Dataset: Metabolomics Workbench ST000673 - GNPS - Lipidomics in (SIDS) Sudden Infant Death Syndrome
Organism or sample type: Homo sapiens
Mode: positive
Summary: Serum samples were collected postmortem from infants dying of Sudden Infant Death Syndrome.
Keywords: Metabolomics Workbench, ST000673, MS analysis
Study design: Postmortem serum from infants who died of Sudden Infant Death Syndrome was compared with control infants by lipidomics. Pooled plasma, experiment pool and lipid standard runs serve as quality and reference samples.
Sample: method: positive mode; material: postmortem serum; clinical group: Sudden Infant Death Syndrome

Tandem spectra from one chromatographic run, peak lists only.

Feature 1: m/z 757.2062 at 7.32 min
1. (184.0739, 29)
2. (252.2736, 3)
3. (264.2682, 23)
4. (265.2752, 11)
5. (393.2890, 1)
6. (394.2903, 2)
7. (547.5560, 4)
8. (558.5622, 2)
9. (559.5586, 12)
10. (561.5787, 3)
11. (576.5705, 17)
12. (577.5757, 39)
13. (581.5334, 2)
14. (594.5701, 2)
15. (595.5869, 8)
16. (595.6003, 2)
17. (616.5611, 4)
18. (738.6257, 19)
19. (739.6257, 100)
20. (755.1760, 1)

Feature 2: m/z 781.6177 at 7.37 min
1. (388.2902, 1)
2. (389.2941, 1)
3. (598.5509, 12)
4. (640.5714, 4)
5. (722.5436, 22)
6. (781.6142, 100)

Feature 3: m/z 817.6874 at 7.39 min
1. (184.0730, 32)
2. (634.5204, 3)
3. (757.5203, 1)
4. (758.5123, 14)
5. (758.5941, 2)
6. (759.6356, 100)
7. (817.6758, 59)

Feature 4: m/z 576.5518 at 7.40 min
1. (89.0612, 2)
2. (133.0855, 3)
3. (151.0945, 2)
4. (177.1138, 1)
5. (195.1216, 22)
6. (224.2344, 1)
7. (236.2373, 4)
8. (363.3104, 1)
9. (363.3203, 1)
10. (377.3211, 2)
11. (558.5321, 1)
12. (558.5592, 1)
13. (558.5854, 1)
14. (559.3867, 3)
15. (576.5581, 100)

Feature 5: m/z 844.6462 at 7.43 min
1. (184.0727, 13)
2. (659.5925, 1)
3. (784.5224, 3)
4. (784.5779, 7)
5. (785.5450, 6)
6. (786.6012, 100)

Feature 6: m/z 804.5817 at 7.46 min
1. (184.0733, 4)
2. (203.1789, 1)
3. (269.2259, 1)
4. (361.2737, 15)
5. (387.2885, 3)
6. (389.2986, 1)
7. (390.2777, 1)
8. (418.3058, 2)
9. (444.3253, 13)
10. (484.2766, 1)
11. (518.3512, 1)
12. (599.5009, 1)
13. (621.4763, 2)
14. (663.5706, 8)
15. (663.6116, 1)
16. (746.6015, 17)
17. (762.5986, 2)
18. (785.5549, 1)
19. (789.6041, 1)
20. (789.6172, 1)
21. (801.6104, 1)
22. (804.5885, 100)

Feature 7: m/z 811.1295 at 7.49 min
1. (125.0007, 2)
2. (184.0733, 100)
3. (605.5492, 2)
4. (627.5314, 4)
5. (628.5302, 2)
6. (650.5907, 1)
7. (751.5244, 5)
8. (752.5301, 3)
9. (774.5771, 1)
10. (788.6135, 9)
11. (793.6569, 4)
12. (809.0665, 3)

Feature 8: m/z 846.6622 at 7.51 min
1. (184.0732, 14)
2. (788.6151, 100)

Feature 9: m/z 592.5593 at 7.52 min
1. (236.2433, 1)
2. (250.2542, 6)
3. (262.2534, 40)
4. (264.2705, 5)
5. (280.2635, 6)
6. (544.5579, 1)
7. (556.5487, 5)
8. (556.5755, 2)
9. (574.5544, 100)

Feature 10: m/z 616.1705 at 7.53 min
1. (498.1345, 1)
2. (557.1609, 12)
3. (557.1957, 1)
4. (616.1746, 100)

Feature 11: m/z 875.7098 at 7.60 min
1. (184.0729, 10)
2. (788.6136, 100)
3. (817.6350, 1)

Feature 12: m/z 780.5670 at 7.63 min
1. (294.3143, 3)
2. (307.3020, 3)
3. (361.2707, 6)
4. (364.2614, 5)
5. (389.3042, 100)
6. (391.3125, 2)
7. (392.2923, 45)
8. (417.3326, 3)
9. (512.3093, 12)
10. (575.4962, 4)
11. (597.4827, 5)
12. (639.5686, 93)
13. (721.4783, 15)
14. (724.5410, 8)
15. (762.5881, 4)

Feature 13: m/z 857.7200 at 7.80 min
1. (184.0727, 18)
2. (758.5693, 2)
3. (798.5052, 1)
4. (799.6628, 100)

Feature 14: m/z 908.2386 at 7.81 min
1. (184.0728, 2)
2. (223.0658, 2)
3. (266.9984, 4)
4. (281.0484, 5)
5. (297.0760, 4)
6. (341.0208, 5)
7. (355.0680, 26)
8. (371.1025, 20)
9. (415.0366, 1)
10. (429.0898, 12)
11. (445.1226, 13)
12. (519.1456, 2)
13. (810.5878, 2)
14. (813.3508, 2)
15. (813.3773, 1)
16. (823.6570, 1)
17. (848.6572, 1)
18. (849.6653, 6)
19. (850.6169, 2)
20. (850.6617, 6)
21. (878.1079, 1)
22. (908.2336, 100)

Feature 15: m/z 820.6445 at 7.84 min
1. (184.0739, 27)
2. (615.5652, 2)
3. (635.3731, 1)
4. (637.6258, 2)
5. (679.5850, 1)
6. (761.5380, 9)
7. (761.5668, 3)
8. (761.6231, 5)
9. (762.5978, 100)

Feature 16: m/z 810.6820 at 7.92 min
1. (184.0732, 42)
2. (264.2688, 18)
3. (612.6059, 11)
4. (626.5851, 8)
5. (627.5871, 47)
6. (630.6177, 43)
7. (648.6280, 5)
8. (750.5801, 8)
9. (751.5803, 100)
10. (792.6683, 89)

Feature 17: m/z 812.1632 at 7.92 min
1. (184.0730, 100)
2. (185.0759, 7)
3. (626.5877, 11)
4. (627.5879, 9)
5. (628.5918, 7)
6. (631.6262, 4)
7. (652.6055, 8)
8. (653.6034, 12)
9. (750.5809, 12)
10. (751.5732, 13)
11. (752.5795, 8)
12. (776.5878, 12)
13. (777.5914, 7)
14. (777.6127, 5)
15. (787.6699, 46)
16. (788.6168, 8)
17. (788.6761, 38)
18. (793.6685, 11)
19. (794.6782, 7)
20. (809.6494, 65)
21. (810.6548, 60)
22. (812.1599, 31)

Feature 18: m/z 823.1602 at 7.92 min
1. (184.0735, 100)
2. (185.0772, 11)
3. (626.5811, 11)
4. (627.5850, 7)
5. (640.5941, 4)
6. (652.6018, 17)
7. (653.5916, 6)
8. (653.6223, 8)
9. (750.5735, 21)
10. (751.5792, 18)
11. (764.6064, 10)
12. (776.5800, 15)
13. (776.6086, 4)
14. (777.5925, 19)
15. (809.5944, 5)
16. (809.6509, 70)
17. (809.6926, 5)
18. (810.5754, 6)
19. (810.6046, 4)
20. (810.6548, 68)
21. (811.6765, 19)
22. (823.1527, 14)

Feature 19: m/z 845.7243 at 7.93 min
1. (184.0732, 17)
2. (786.6049, 1)
3. (787.5906, 3)
4. (787.6680, 100)
5. (845.7198, 19)

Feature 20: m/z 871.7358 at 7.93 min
1. (184.0735, 16)
2. (811.6550, 1)
3. (813.6838, 100)
4. (871.7378, 16)

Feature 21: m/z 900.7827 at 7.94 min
1. (184.0730, 18)
2. (602.3446, 1)
3. (813.6818, 100)
4. (842.6353, 2)
5. (842.6619, 2)
6. (900.7897, 6)

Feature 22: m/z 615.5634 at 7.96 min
1. (312.2678, 1)
2. (313.2718, 5)
3. (314.2774, 15)
4. (315.2797, 16)
5. (316.2822, 8)
6. (339.2888, 5)
7. (340.2935, 12)
8. (341.2957, 15)
9. (342.2993, 9)
10. (397.3303, 2)
11. (398.3324, 3)
12. (426.3620, 2)
13. (578.5272, 7)
14. (579.5244, 4)
15. (580.5283, 100)
16. (598.5205, 1)
17. (598.5422, 4)
18. (615.5622, 44)

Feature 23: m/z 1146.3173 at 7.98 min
1. (221.0883, 1)
2. (266.9973, 1)
3. (281.0520, 4)
4. (297.0789, 1)
5. (341.0207, 5)
6. (355.0707, 14)
7. (371.1006, 13)
8. (415.0383, 1)
9. (429.0890, 11)
10. (445.1203, 10)
11. (503.1042, 5)
12. (519.1260, 1)
13. (651.1451, 1)
14. (809.6418, 2)
15. (810.6563, 1)
16. (815.1876, 1)
17. (835.6693, 9)
18. (836.6647, 3)
19. (873.1963, 1)
20. (1095.2454, 1)
21. (1111.2891, 11)
22. (1146.3273, 100)

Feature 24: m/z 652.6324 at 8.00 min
1. (59.0632, 2)
2. (239.2355, 3)
3. (245.2285, 2)
4. (263.2396, 5)
5. (339.2861, 1)
6. (353.2676, 5)
7. (354.1687, 2)
8. (355.2855, 100)
9. (379.2843, 50)
10. (381.2968, 5)
11. (383.3144, 1)
12. (407.3169, 4)
13. (411.3474, 4)
14. (435.3471, 8)
15. (463.3802, 2)
16. (519.4418, 6)
17. (547.4759, 5)
18. (575.5043, 44)
19. (603.5430, 2)
20. (635.5045, 1)
21. (635.5372, 2)
22. (652.6262, 15)

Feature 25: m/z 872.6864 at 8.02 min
1. (184.0728, 19)
2. (185.0759, 2)
3. (689.5913, 2)
4. (785.6535, 1)
5. (813.5779, 12)
6. (813.6855, 7)
7. (814.6840, 100)

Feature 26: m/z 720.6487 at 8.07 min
1. (59.0632, 8)
2. (100.1127, 23)
3. (184.0725, 22)
4. (262.2507, 2)
5. (319.1943, 1)
6. (321.2103, 2)
7. (579.5333, 71)
8. (602.5969, 2)
9. (603.5881, 10)
10. (605.5504, 6)
11. (621.5978, 3)
12. (647.6139, 2)
13. (660.5007, 5)
14. (718.2785, 1)
15. (720.6445, 100)

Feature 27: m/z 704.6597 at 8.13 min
1. (59.0633, 7)
2. (59.0702, 2)
3. (100.1131, 2)
4. (135.1120, 1)
5. (184.0729, 69)
6. (185.0785, 16)
7. (262.2440, 2)
8. (379.2870, 3)
9. (407.3172, 6)
10. (463.3784, 3)
11. (503.3121, 3)
12. (563.5393, 2)
13. (589.5123, 2)
14. (603.5401, 5)
15. (704.6628, 100)

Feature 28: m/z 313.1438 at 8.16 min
1. (57.0735, 3)
2. (74.0960, 1)
3. (91.0557, 66)
4. (105.0304, 2)
5. (121.0299, 2)
6. (149.0228, 100)
7. (205.0832, 29)
8. (239.0712, 6)
9. (260.2054, 1)
10. (271.1649, 1)
11. (296.1909, 3)
12. (296.2185, 5)
13. (313.1416, 40)

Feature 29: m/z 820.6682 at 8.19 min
1. (184.0733, 63)
2. (185.0757, 6)
3. (186.0743, 6)
4. (210.1092, 8)
5. (633.5051, 8)
6. (637.6338, 12)
7. (761.5433, 18)
8. (761.6064, 9)
9. (761.6430, 6)
10. (762.5923, 100)
11. (762.6385, 11)
12. (764.5960, 9)
13. (779.5941, 8)
14. (785.6698, 6)
15. (791.1114, 7)
16. (801.6791, 11)
17. (802.6883, 7)
18. (815.7241, 9)
19. (816.6419, 9)
20. (816.7042, 7)
21. (817.6620, 8)
22. (817.7018, 7)

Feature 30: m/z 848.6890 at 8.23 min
1. (184.0727, 60)
2. (521.4524, 6)
3. (549.4153, 7)
4. (631.4885, 4)
5. (643.6088, 4)
6. (665.5822, 4)
7. (761.5675, 4)
8. (761.5978, 7)
9. (789.5769, 29)
10. (790.6301, 100)
11. (823.6705, 4)
12. (824.6744, 3)
13. (835.6769, 3)
